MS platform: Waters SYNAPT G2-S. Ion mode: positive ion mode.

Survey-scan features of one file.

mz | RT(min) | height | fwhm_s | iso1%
950.278 | 9.52 | 1.2e3 | 7 | 54
768.124 | 9.52 | 1.1e3 | 4 | -
384.584 | 9.53 | 9.0e2 | 3 | -
510.178 | 9.53 | 7.6e2 | 7 | -
1018.310 | 9.53 | 5.8e2 | 4 | -
428.058 | 9.54 | 9.5e2 | 2 | -
664.256 | 9.56 | 5.5e2 | 14 | -
280.119 | 9.71 | 7.3e2 | 1 | -
345.296 | 9.71 | 1.9e3 | 8 | -
367.277 | 9.72 | 1.4e3 | 4 | -
226.240 | 9.76 | 7.0e2 | 6 | -
385.257 | 9.76 | 5.7e2 | 6 | -
708.577 | 9.82 | 9.8e2 | 2 | 28
365.298 | 9.83 | 2.0e4 | 9 | 19
343.317 | 9.83 | 1.2e4 | 6 | 21
383.272 | 9.83 | 1.1e3 | 4 | -
240.256 | 9.83 | 3.1e4 | 9 | 17
280.119 | 9.83 | 8.1e2 | 10 | -
707.571 | 9.84 | 2.8e3 | 5 | 39
381.271 | 9.84 | 9.6e3 | 10 | 20
307.294 | 9.84 | 6.8e2 | 2 | -
367.304 | 9.86 | 6.0e2 | 7 | -
301.307 | 9.91 | 8.6e3 | 5 | -
302.311 | 9.93 | 1.6e3 | 5 | -
768.118 | 10.04 | 6.5e2 | 1 | -
768.124 | 10.07 | 8.7e2 | 2 | -
1000.295 | 10.20 | 7.2e2 | 2 | -
489.679 | 10.21 | 5.2e3 | 6 | 45
978.310 | 10.21 | 4.6e3 | 5 | 43
279.116 | 10.21 | 3.2e3 | 168 | -
428.054 | 10.21 | 1.3e3 | 5 | -
1000.286 | 10.21 | 7.6e2 | 2 | -
1002.301 | 10.21 | 6.7e2 | 1 | -
508.652 | 10.21 | 6.1e2 | 3 | -
980.314 | 10.22 | 9.5e2 | 2 | 31
979.304 | 10.26 | 9.1e2 | 1 | -
280.117 | 10.27 | 5.5e2 | 1 | -
1000.291 | 10.27 | 5.9e2 | 5 | -
383.277 | 10.29 | 6.3e2 | 1 | -
344.320 | 10.31 | 2.0e3 | 13 | -
1004.458 | 10.37 | 8.6e3 | 7 | -
869.278 | 10.37 | 8.1e2 | 9 | -
502.718 | 10.37 | 5.7e2 | 12 | -
1004.325 | 10.40 | 6.4e5 | 12 | 42
502.687 | 10.40 | 2.2e5 | 17 | 42
497.356 | 10.40 | 1.5e5 | 8 | 28
384.584 | 10.40 | 6.1e4 | 14 | 26
768.123 | 10.40 | 4.8e4 | 14 | 22
428.055 | 10.40 | 4.2e4 | 14 | 10
395.292 | 10.40 | 1.7e4 | 14 | 22
508.017 | 10.40 | 1.3e4 | 15 | 12
237.245 | 10.40 | 1.1e4 | 14 | 18
261.150 | 10.40 | 5.6e3 | 14 | -
521.659 | 10.40 | 5.5e3 | 27 | 43
136.085 | 10.40 | 4.3e3 | 12 | -
595.327 | 10.40 | 4.3e3 | 9 | -
617.308 | 10.40 | 4.1e3 | 18 | 32
577.318 | 10.40 | 3.4e3 | 9 | 32
599.299 | 10.40 | 3.3e3 | 19 | 32
410.045 | 10.40 | 3.2e3 | 17 | -
341.115 | 10.40 | 3.1e3 | 12 | -
159.082 | 10.40 | 3.0e3 | 17 | -
1023.295 | 10.40 | 2.0e3 | 14 | 57
493.681 | 10.40 | 1.8e3 | 8 | 49
1002.308 | 10.40 | 1.7e3 | 9 | 24
592.071 | 10.40 | 1.6e3 | 18 | -
375.579 | 10.40 | 1.4e3 | 13 | 23
135.140 | 10.40 | 8.1e2 | 12 | -
1029.306 | 10.43 | 1.2e3 | 13 | -
1003.309 | 10.43 | 7.7e2 | 18 | -
83.106 | 10.45 | 5.8e2 | 10 | -
1023.797 | 10.48 | 1.5e3 | 17 | 16
1004.391 | 10.48 | 6.7e2 | 5 | -
504.681 | 10.48 | 6.7e2 | 5 | -
1027.307 | 10.48 | 9.1e3 | 23 | 46
544.318 | 10.48 | 7.8e3 | 5 | 23
1005.277 | 10.48 | 6.9e2 | 9 | -
1042.273 | 10.48 | 2.2e3 | 20 | 47
514.177 | 10.48 | 1.5e3 | 14 | 59
1004.257 | 10.48 | 7.8e2 | 4 | -
522.660 | 10.52 | 1.2e3 | 24 | -
1026.305 | 10.52 | 2.2e4 | 26 | -
1049.285 | 10.52 | 1.1e3 | 5 | -
1034.293 | 10.52 | 8.8e2 | 8 | 78
633.279 | 10.52 | 8.1e2 | 18 | -
397.292 | 10.52 | 7.3e2 | 12 | -
1064.245 | 10.52 | 6.0e2 | 3 | -
504.689 | 10.53 | 1.7e3 | 9 | -
499.365 | 10.54 | 7.3e2 | 7 | -
1024.304 | 10.54 | 7.3e2 | 6 | -
1065.258 | 10.60 | 5.9e2 | 8 | -
541.283 | 10.61 | 6.0e2 | 2 | 44
513.676 | 10.61 | 2.7e3 | 23 | -
383.289 | 10.61 | 1.7e3 | 6 | -
373.326 | 10.61 | 1.1e3 | 9 | 33
1034.788 | 10.61 | 1.0e3 | 2 | -
524.667 | 10.61 | 6.3e2 | 11 | -
1048.284 | 10.62 | 2.2e3 | 23 | 45
563.265 | 10.62 | 1.0e3 | 4 | 39
1030.335 | 10.62 | 1.5e3 | 7 | -
515.693 | 10.62 | 1.2e3 | 6 | 58
254.272 | 10.62 | 6.6e2 | 7 | -
1044.277 | 10.62 | 6.5e2 | 20 | 82
1023.306 | 10.62 | 6.2e2 | 6 | -
1031.340 | 10.65 | 9.8e2 | 6 | -
1034.281 | 10.70 | 9.4e2 | 17 | -
1002.312 | 10.70 | 1.0e3 | 6 | -
489.679 | 10.70 | 9.2e2 | 4 | -
509.021 | 10.71 | 7.2e2 | 14 | -
584.296 | 10.71 | 7.0e2 | 4 | -
268.287 | 10.74 | 2.6e4 | 6 | 17
371.347 | 10.74 | 1.4e4 | 6 | 24
1064.244 | 10.74 | 6.7e2 | 9 | -
1064.257 | 10.74 | 6.8e2 | 18 | -
1045.279 | 10.75 | 7.8e2 | 10 | -
228.292 | 10.76 | 6.4e2 | 5 | -
522.662 | 10.76 | 5.8e2 | 6 | -
1049.277 | 10.78 | 7.1e2 | 7 | -
1030.343 | 10.79 | 6.6e2 | 9 | -
396.291 | 10.79 | 7.9e2 | 5 | -
504.691 | 10.79 | 8.3e2 | 2 | -
1070.266 | 10.80 | 7.0e2 | 2 | -
1002.304 | 10.80 | 6.8e2 | 6 | -
462.705 | 10.85 | 2.1e3 | 9 | 42
688.160 | 10.85 | 1.1e3 | 6 | 22
348.093 | 10.85 | 5.8e2 | 5 | -
924.362 | 10.87 | 5.4e3 | 11 | 41
329.338 | 10.87 | 3.1e3 | 14 | 33
946.343 | 10.87 | 1.5e3 | 8 | 34
288.275 | 10.87 | 6.7e2 | 6 | -
1042.272 | 10.91 | 1.3e3 | 16 | -
926.372 | 10.91 | 6.0e2 | 2 | -
375.578 | 10.91 | 6.1e2 | 3 | -
344.602 | 10.93 | 8.8e2 | 9 | 40
770.127 | 10.93 | 8.5e2 | 15 | -
513.675 | 10.94 | 1.9e3 | 9 | 52
230.272 | 10.95 | 5.8e2 | 14 | -
504.691 | 10.97 | 8.4e2 | 19 | -
925.372 | 10.98 | 1.0e3 | 5 | -
244.251 | 11.01 | 8.7e2 | 12 | -
151.063 | 11.09 | 8.7e2 | 6 | -
229.109 | 11.10 | 4.8e3 | 13 | 19
238.248 | 11.11 | 6.9e2 | 4 | -
688.163 | 11.11 | 7.4e2 | 7 | -
1030.341 | 11.11 | 6.0e2 | 1 | -
1028.318 | 11.13 | 1.1e3 | 4 | -
354.306 | 11.14 | 8.6e2 | 9 | -
427.313 | 11.14 | 7.1e2 | 4 | -
1008.335 | 11.14 | 7.6e2 | 7 | 36
343.317 | 11.16 | 9.1e2 | 13 | -
770.125 | 11.17 | 6.3e2 | 7 | 41
1064.252 | 11.26 | 6.1e2 | 11 | -
498.359 | 11.27 | 8.7e2 | 11 | -
1049.294 | 11.29 | 7.4e2 | 2 | -
409.302 | 11.29 | 1.1e3 | 12 | 26
522.662 | 11.29 | 6.4e2 | 4 | -
504.696 | 11.29 | 6.4e2 | 2 | -
393.328 | 11.30 | 2.2e3 | 16 | -
1042.281 | 11.30 | 7.0e2 | 2 | -
429.058 | 11.31 | 9.5e2 | 5 | -
1048.285 | 11.33 | 1.4e3 | 18 | -
925.358 | 11.33 | 7.9e2 | 4 | -
394.330 | 11.34 | 5.7e2 | 4 | -
151.062 | 11.39 | 7.0e2 | 2 | -
1070.266 | 11.40 | 6.7e2 | 1 | -
399.198 | 11.41 | 5.6e2 | 4 | -
330.342 | 11.42 | 6.2e2 | 6 | -
471.338 | 11.43 | 9.9e2 | 7 | 28
297.262 | 11.44 | 6.6e2 | 9 | -
445.241 | 11.50 | 9.2e2 | 4 | 26
539.360 | 11.50 | 8.7e2 | 4 | 29
467.222 | 11.51 | 6.2e2 | 6 | -
510.702 | 11.54 | 2.5e3 | 16 | 32
569.315 | 11.54 | 7.0e2 | 7 | 45
258.303 | 11.56 | 6.4e2 | 8 | -
411.319 | 11.56 | 6.3e2 | 2 | -
511.203 | 11.56 | 1.5e3 | 15 | -
1020.354 | 11.57 | 2.3e3 | 17 | -
1048.296 | 11.57 | 5.6e2 | 2 | -
151.120 | 11.57 | 9.4e2 | 5 | -
341.288 | 11.58 | 1.7e3 | 6 | 20
515.362 | 11.58 | 8.2e2 | 4 | -
459.196 | 11.58 | 2.2e3 | 6 | -
319.306 | 11.58 | 1.4e3 | 5 | -
421.243 | 11.58 | 6.8e2 | 12 | -
443.223 | 11.59 | 1.3e3 | 4 | -
230.113 | 11.59 | 7.6e2 | 9 | -
479.292 | 11.60 | 2.0e3 | 7 | 16
1027.316 | 11.60 | 7.5e2 | 2 | 76
480.295 | 11.60 | 5.6e2 | 3 | -
769.131 | 11.62 | 6.8e2 | 2 | 53
151.062 | 11.62 | 6.5e2 | 6 | -
261.152 | 11.63 | 6.2e2 | 3 | -
1021.357 | 11.64 | 1.0e3 | 10 | 30
304.323 | 11.64 | 1.2e3 | 7 | -
508.019 | 11.65 | 7.4e2 | 6 | -
521.659 | 11.66 | 7.5e2 | 7 | 27
1026.308 | 11.67 | 1.9e3 | 4 | -
385.086 | 11.67 | 1.0e3 | 11 | -
523.316 | 11.72 | 2.5e3 | 10 | -
